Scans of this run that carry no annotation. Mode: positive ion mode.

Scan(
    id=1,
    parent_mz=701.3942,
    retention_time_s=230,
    mz=[701.3910],
    rel=[999]
)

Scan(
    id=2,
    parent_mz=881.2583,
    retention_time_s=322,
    mz=[881.2598],
    rel=[999]
)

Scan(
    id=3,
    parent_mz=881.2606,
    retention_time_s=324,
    mz=[881.2563],
    rel=[999]
)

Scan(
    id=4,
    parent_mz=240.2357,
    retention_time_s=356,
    mz=[95.0850, 109.1023, 165.1652, 183.1763, 240.2332],
    rel=[57, 56, 38, 163, 999]
)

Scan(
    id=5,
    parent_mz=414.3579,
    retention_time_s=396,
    mz=[95.0847, 99.0440, 100.0481, 109.1012, 133.1032, 135.1191, 147.1170, 161.1296, 245.2268, 246.2298, 263.2373, 307.2637, 308.2670, 309.2708, 325.2754, 414.3587],
    rel=[48, 265, 46, 125, 94, 48, 79, 79, 104, 79, 88, 999, 176, 51, 142, 416]
)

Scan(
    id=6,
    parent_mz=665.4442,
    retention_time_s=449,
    mz=[355.1535, 665.4424],
    rel=[50, 999]
)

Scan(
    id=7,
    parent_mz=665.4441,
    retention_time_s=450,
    mz=[355.1533, 665.4432],
    rel=[43, 999]
)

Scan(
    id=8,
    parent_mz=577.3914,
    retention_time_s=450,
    mz=[576.8549, 577.3930],
    rel=[22, 999]
)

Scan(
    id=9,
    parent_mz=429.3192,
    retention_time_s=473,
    mz=[309.2796, 310.2831, 429.3195],
    rel=[785, 225, 999]
)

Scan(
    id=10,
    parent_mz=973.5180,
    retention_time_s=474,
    mz=[385.2928, 386.2974, 387.2972, 429.3192, 430.3230, 431.3249, 432.3305, 531.2557, 532.2596, 533.2578, 534.2562],
    rel=[413, 114, 33, 999, 337, 60, 41, 729, 226, 65, 35]
)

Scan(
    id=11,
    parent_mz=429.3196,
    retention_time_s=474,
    mz=[309.2781, 310.2816, 429.3187],
    rel=[272, 39, 999]
)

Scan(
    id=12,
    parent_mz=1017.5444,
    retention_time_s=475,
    mz=[369.1689, 429.3184, 430.3220, 431.3231, 531.2595, 532.2634],
    rel=[40, 999, 288, 66, 207, 53]
)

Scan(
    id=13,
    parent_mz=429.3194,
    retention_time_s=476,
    mz=[309.2794, 310.2820, 429.3184],
    rel=[406, 102, 999]
)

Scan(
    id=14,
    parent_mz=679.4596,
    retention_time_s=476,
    mz=[133.0874, 679.4589],
    rel=[24, 999]
)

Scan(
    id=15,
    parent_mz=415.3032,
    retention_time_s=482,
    mz=[297.2794, 298.2806, 415.3027],
    rel=[132, 43, 999]
)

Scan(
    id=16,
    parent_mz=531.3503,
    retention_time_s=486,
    mz=[133.0858, 177.1137, 411.3046, 531.3519],
    rel=[77, 72, 50, 999]
)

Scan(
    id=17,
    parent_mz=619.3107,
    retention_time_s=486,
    mz=[499.3617, 500.3636, 540.0063, 619.3107],
    rel=[73, 26, 31, 999]
)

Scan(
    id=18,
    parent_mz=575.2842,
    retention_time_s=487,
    mz=[177.1116, 455.3362, 495.3234, 575.2830],
    rel=[26, 102, 46, 999]
)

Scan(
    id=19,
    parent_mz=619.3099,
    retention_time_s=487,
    mz=[499.3591, 500.3585, 540.0024, 619.3085],
    rel=[102, 29, 22, 999]
)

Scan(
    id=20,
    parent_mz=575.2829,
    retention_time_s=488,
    mz=[133.0849, 177.1104, 455.3284, 456.3345, 495.3263, 575.2830],
    rel=[57, 54, 126, 31, 38, 999]
)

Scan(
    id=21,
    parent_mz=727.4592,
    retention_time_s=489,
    mz=[133.0864, 727.4580],
    rel=[28, 999]
)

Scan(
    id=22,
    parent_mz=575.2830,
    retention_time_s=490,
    mz=[133.0886, 177.1129, 247.2037, 455.3328, 495.3219, 575.2824],
    rel=[68, 34, 31, 123, 63, 999]
)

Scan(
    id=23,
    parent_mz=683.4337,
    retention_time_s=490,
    mz=[605.4222, 683.4332],
    rel=[35, 999]
)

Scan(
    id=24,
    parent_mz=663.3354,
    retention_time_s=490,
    mz=[247.2058, 339.1528, 543.3876, 544.3958, 561.4001, 562.3952, 563.3972, 663.3361],
    rel=[15, 25, 54, 19, 15, 19, 22, 999]
)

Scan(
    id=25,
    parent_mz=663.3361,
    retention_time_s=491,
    mz=[133.0859, 247.2032, 543.3826, 544.3878, 561.3969, 562.3920, 563.3971, 583.3824, 663.3342],
    rel=[8, 7, 47, 13, 14, 13, 16, 10, 999]
)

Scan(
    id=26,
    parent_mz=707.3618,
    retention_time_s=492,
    mz=[587.4108, 588.4095, 605.4175, 606.4257, 607.4291, 608.4329, 707.3606],
    rel=[28, 11, 33, 20, 27, 14, 999]
)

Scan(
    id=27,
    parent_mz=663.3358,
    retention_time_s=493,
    mz=[124.9887, 133.0866, 169.1957, 177.1144, 221.1387, 543.3870, 544.3868, 561.3972, 562.3937, 563.3989, 583.3700, 661.3879, 663.3345],
    rel=[7, 19, 7, 12, 10, 43, 15, 11, 10, 18, 7, 7, 999]
)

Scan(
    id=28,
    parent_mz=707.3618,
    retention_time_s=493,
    mz=[133.0869, 177.1125, 257.2480, 587.4127, 588.4175, 605.4212, 606.4258, 607.4270, 608.4264, 707.3612],
    rel=[10, 8, 6, 21, 14, 23, 16, 35, 7, 999]
)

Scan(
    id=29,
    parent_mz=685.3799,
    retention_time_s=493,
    mz=[605.4226, 606.4260, 607.4303, 608.4294, 683.4316],
    rel=[999, 322, 88, 23, 230]
)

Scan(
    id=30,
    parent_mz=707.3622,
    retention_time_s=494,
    mz=[133.0860, 177.1130, 213.2182, 587.4094, 588.4129, 605.4208, 606.4194, 607.4288, 608.4307, 707.3617],
    rel=[32, 16, 12, 51, 20, 23, 35, 42, 12, 999]
)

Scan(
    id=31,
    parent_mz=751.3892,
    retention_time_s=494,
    mz=[133.0879, 177.1135, 631.4349, 632.4481, 649.4496, 650.4519, 651.4530, 652.4602, 751.3866],
    rel=[16, 15, 36, 14, 42, 62, 35, 19, 999]
)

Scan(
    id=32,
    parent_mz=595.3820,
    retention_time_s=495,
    mz=[517.3706, 595.3813],
    rel=[45, 999]
)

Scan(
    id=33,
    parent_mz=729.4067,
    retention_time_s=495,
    mz=[649.4485, 650.4498, 651.4539, 727.4601],
    rel=[999, 284, 50, 276]
)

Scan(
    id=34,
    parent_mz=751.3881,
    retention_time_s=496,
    mz=[177.1114, 631.4417, 649.4549, 650.4488, 651.4487, 652.4607, 751.3870],
    rel=[21, 25, 39, 46, 40, 22, 999]
)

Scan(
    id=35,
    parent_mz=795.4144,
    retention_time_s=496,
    mz=[449.3701, 693.4757, 694.4771, 695.4747, 696.4871, 795.4139],
    rel=[36, 44, 82, 65, 35, 999]
)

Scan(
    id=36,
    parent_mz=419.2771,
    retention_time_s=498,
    mz=[293.1405, 419.2761],
    rel=[56, 999]
)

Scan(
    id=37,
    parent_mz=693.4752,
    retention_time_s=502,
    mz=[311.2527, 693.4753],
    rel=[15, 999]
)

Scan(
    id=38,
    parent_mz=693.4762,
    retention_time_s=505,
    mz=[358.3719, 693.4747],
    rel=[36, 999]
)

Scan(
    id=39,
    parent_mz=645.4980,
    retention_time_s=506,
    mz=[133.0862, 134.0894, 169.1965, 175.0944, 177.1132, 213.2199, 257.2481, 265.1645, 301.2747, 627.4717, 645.4891],
    rel=[999, 174, 170, 151, 807, 266, 418, 215, 202, 305, 253]
)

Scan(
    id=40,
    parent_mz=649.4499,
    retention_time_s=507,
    mz=[649.4520],
    rel=[999]
)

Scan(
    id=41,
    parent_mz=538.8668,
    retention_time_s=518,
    mz=[133.0865, 144.0776, 166.0896, 177.1150, 333.1840, 377.2211, 459.2951],
    rel=[999, 340, 468, 459, 504, 340, 411]
)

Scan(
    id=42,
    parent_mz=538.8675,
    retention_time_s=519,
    mz=[133.0862, 282.2789, 459.3008],
    rel=[999, 647, 765]
)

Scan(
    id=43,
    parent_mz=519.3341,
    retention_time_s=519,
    mz=[133.0856, 144.0776, 177.1126, 239.1490, 282.2797, 283.2834, 289.1591, 377.2150, 421.3562, 443.3337, 516.3194, 517.3686, 519.3320],
    rel=[168, 54, 64, 107, 64, 50, 52, 57, 158, 846, 59, 52, 999]
)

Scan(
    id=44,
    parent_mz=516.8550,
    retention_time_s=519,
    mz=[133.0869, 144.0784, 177.1134, 239.1527, 333.1910, 377.2125, 419.2210, 421.3514, 422.3593],
    rel=[999, 513, 710, 394, 307, 321, 275, 263, 261]
)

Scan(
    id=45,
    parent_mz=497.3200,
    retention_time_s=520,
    mz=[133.0856, 144.0785, 177.1121, 333.1856, 377.2196, 481.2550, 497.3168],
    rel=[114, 78, 78, 60, 56, 59, 999]
)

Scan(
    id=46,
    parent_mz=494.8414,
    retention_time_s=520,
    mz=[133.0873, 144.0793, 177.1118, 333.1879, 377.2124, 419.2281],
    rel=[999, 372, 640, 480, 509, 343]
)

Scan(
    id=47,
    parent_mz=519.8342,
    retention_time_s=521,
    mz=[177.1138, 239.1481, 282.2781, 283.2814, 421.3539, 422.3535, 443.3336, 519.8331],
    rel=[39, 51, 146, 46, 69, 43, 999, 343]
)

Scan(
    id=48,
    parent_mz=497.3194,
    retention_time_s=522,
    mz=[133.0872, 144.0762, 177.1153, 188.0997, 221.1380, 377.2148, 494.3084, 497.3185],
    rel=[56, 53, 64, 56, 50, 61, 49, 999]
)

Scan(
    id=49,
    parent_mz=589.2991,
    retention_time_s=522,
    mz=[469.3506, 509.3459, 589.2999],
    rel=[102, 41, 999]
)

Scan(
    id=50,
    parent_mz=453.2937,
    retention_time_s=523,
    mz=[133.0867, 144.0763, 333.1888, 450.2823, 453.2918],
    rel=[100, 157, 114, 83, 999]
)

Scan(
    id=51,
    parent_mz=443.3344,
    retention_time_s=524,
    mz=[177.1118, 289.1599, 311.2953, 312.2943, 325.3171, 333.1892, 443.3335],
    rel=[42, 45, 141, 79, 43, 39, 999]
)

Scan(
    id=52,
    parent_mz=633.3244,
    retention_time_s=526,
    mz=[453.2975, 513.3745, 633.3253],
    rel=[15, 51, 999]
)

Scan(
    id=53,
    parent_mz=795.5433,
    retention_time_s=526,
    mz=[133.0860, 425.2182, 795.5422],
    rel=[8, 10, 999]
)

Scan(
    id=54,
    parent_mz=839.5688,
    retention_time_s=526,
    mz=[818.5880, 839.5674],
    rel=[10, 999]
)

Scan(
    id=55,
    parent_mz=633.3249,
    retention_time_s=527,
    mz=[133.0840, 513.3736, 514.3767, 553.3592, 633.3244],
    rel=[21, 62, 25, 20, 999]
)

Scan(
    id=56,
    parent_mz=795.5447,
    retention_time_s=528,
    mz=[133.0850, 792.5894, 795.5438],
    rel=[11, 6, 999]
)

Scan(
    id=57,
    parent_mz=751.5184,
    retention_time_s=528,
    mz=[133.0893, 751.5170],
    rel=[9, 999]
)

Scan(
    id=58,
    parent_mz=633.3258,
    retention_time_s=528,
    mz=[133.0856, 308.2932, 513.3763, 514.3755, 585.3655, 633.3245],
    rel=[24, 40, 53, 33, 21, 999]
)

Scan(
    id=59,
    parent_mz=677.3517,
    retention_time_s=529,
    mz=[308.2924, 557.4056, 575.4132, 576.4064, 577.4197, 677.3507],
    rel=[15, 40, 18, 17, 12, 999]
)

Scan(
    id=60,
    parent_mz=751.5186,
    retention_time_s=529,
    mz=[751.5176],
    rel=[999]
)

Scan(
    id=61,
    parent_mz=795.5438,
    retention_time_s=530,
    mz=[707.4860, 795.5458],
    rel=[24, 999]
)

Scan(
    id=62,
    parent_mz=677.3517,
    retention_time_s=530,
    mz=[133.0868, 557.4055, 558.4075, 576.4266, 577.4238, 677.3517],
    rel=[12, 38, 14, 16, 13, 999]
)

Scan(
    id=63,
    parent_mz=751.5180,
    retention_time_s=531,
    mz=[751.5176],
    rel=[999]
)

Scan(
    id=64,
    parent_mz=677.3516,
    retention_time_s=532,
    mz=[133.0866, 177.1144, 557.4029, 558.4049, 597.3854, 675.4695, 677.3521],
    rel=[14, 25, 53, 30, 15, 15, 999]
)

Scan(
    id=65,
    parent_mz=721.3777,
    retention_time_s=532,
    mz=[133.0847, 601.4341, 602.4260, 619.4340, 620.4374, 621.4431, 622.4527, 721.3773],
    rel=[15, 32, 14, 19, 20, 25, 17, 999]
)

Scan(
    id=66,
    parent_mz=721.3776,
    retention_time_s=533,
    mz=[133.0875, 385.1789, 601.4261, 619.4349, 620.4411, 621.4398, 622.4463, 721.3773],
    rel=[23, 25, 27, 31, 24, 18, 22, 999]
)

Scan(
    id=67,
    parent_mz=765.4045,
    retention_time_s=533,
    mz=[663.4680, 664.4607, 665.4664, 666.4725, 765.4037],
    rel=[32, 50, 58, 23, 999]
)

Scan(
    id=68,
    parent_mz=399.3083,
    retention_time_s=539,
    mz=[296.2965, 311.2946, 312.2942, 399.3082],
    rel=[15, 114, 25, 999]
)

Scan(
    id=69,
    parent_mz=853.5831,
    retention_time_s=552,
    mz=[471.2374, 853.5840],
    rel=[47, 999]
)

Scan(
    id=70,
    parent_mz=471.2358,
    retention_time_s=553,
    mz=[142.9383, 311.2991, 391.2763, 471.2343],
    rel=[197, 37, 53, 999]
)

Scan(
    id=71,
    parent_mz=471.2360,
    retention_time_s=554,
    mz=[142.9381, 391.2790, 392.2822, 471.2353],
    rel=[259, 43, 41, 999]
)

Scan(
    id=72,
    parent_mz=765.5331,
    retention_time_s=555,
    mz=[144.0787, 177.1073, 184.0760, 283.2604, 369.2961, 471.2401, 765.5314],
    rel=[10, 11, 11, 10, 13, 13, 999]
)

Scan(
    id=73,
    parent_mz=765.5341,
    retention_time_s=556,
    mz=[133.0869, 765.5333],
    rel=[6, 999]
)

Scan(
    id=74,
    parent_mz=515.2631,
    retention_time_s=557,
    mz=[142.9388, 395.3142, 396.3135, 435.3058, 515.2632],
    rel=[77, 65, 24, 42, 999]
)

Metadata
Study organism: Homo sapiens
Mass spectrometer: maXis
Material: child mattress dust
Health: no asthma
Project: Mattress Dust
MassIVE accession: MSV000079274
